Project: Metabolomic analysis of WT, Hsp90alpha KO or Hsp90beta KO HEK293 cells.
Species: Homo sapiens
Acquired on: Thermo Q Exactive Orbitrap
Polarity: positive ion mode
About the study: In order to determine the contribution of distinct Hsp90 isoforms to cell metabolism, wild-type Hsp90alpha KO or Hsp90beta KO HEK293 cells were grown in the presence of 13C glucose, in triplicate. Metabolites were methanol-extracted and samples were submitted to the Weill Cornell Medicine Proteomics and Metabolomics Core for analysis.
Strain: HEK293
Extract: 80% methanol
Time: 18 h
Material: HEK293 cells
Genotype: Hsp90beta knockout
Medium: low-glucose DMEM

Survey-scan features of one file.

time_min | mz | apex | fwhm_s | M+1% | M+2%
6.97 | 417.157 | 4.0e4 | 16 | - | -
6.97 | 475.169 | 3.6e4 | 9 | - | -
6.97 | 630.239 | 3.5e4 | 7 | - | -
6.97 | 646.216 | 3.5e4 | 12 | - | -
6.97 | 340.117 | 3.5e4 | 10 | - | -
6.99 | 299.091 | 3.6e5 | 17 | 13 | -
6.99 | 461.210 | 3.4e5 | 9 | 18 | -
6.99 | 332.096 | 3.2e5 | 18 | 18 | -
6.99 | 483.193 | 2.9e5 | 12 | 21 | -
6.99 | 274.104 | 2.5e5 | 16 | - | -
6.99 | 505.174 | 1.4e5 | 12 | 11 | -
6.99 | 132.090 | 1.1e5 | 12 | - | -
6.99 | 272.098 | 8.6e4 | 29 | - | -
6.99 | 221.115 | 6.1e4 | 16 | - | -
6.99 | 159.027 | 5.2e4 | 18 | - | -
6.99 | 243.097 | 4.1e4 | 15 | - | -
6.99 | 87.986 | 3.5e4 | 5 | - | -
6.99 | 126.092 | 3.0e4 | 7 | - | -
7.01 | 133.099 | 4.0e5 | 7 | - | -
7.01 | 477.175 | 3.5e5 | 11 | - | -
7.01 | 373.181 | 2.7e5 | 15 | 26 | 15
7.01 | 258.074 | 2.6e5 | 13 | 12 | -
7.01 | 184.097 | 2.3e5 | 15 | - | -
7.01 | 411.141 | 2.1e5 | 17 | 20 | -
7.01 | 294.080 | 1.6e5 | 22 | - | -
7.01 | 337.113 | 7.6e4 | 19 | - | -
7.01 | 351.212 | 6.4e4 | 8 | - | -
7.01 | 249.152 | 6.2e4 | 13 | - | -
7.01 | 221.092 | 5.7e4 | 13 | - | -
7.01 | 564.218 | 5.5e4 | 12 | - | -
7.01 | 87.093 | 4.8e4 | 8 | - | -
7.01 | 185.165 | 3.6e4 | 63 | - | -
7.03 | 132.095 | 3.7e5 | 12 | - | -
7.03 | 395.163 | 1.2e5 | 15 | - | -
7.03 | 312.060 | 1.2e5 | 22 | 15 | -
7.03 | 334.159 | 5.9e4 | 10 | - | -
7.03 | 138.091 | 5.0e4 | 53 | - | -
7.03 | 168.077 | 4.5e4 | 7 | - | -
7.05 | 454.185 | 6.9e4 | 12 | - | -
7.05 | 400.182 | 6.4e4 | 11 | - | -
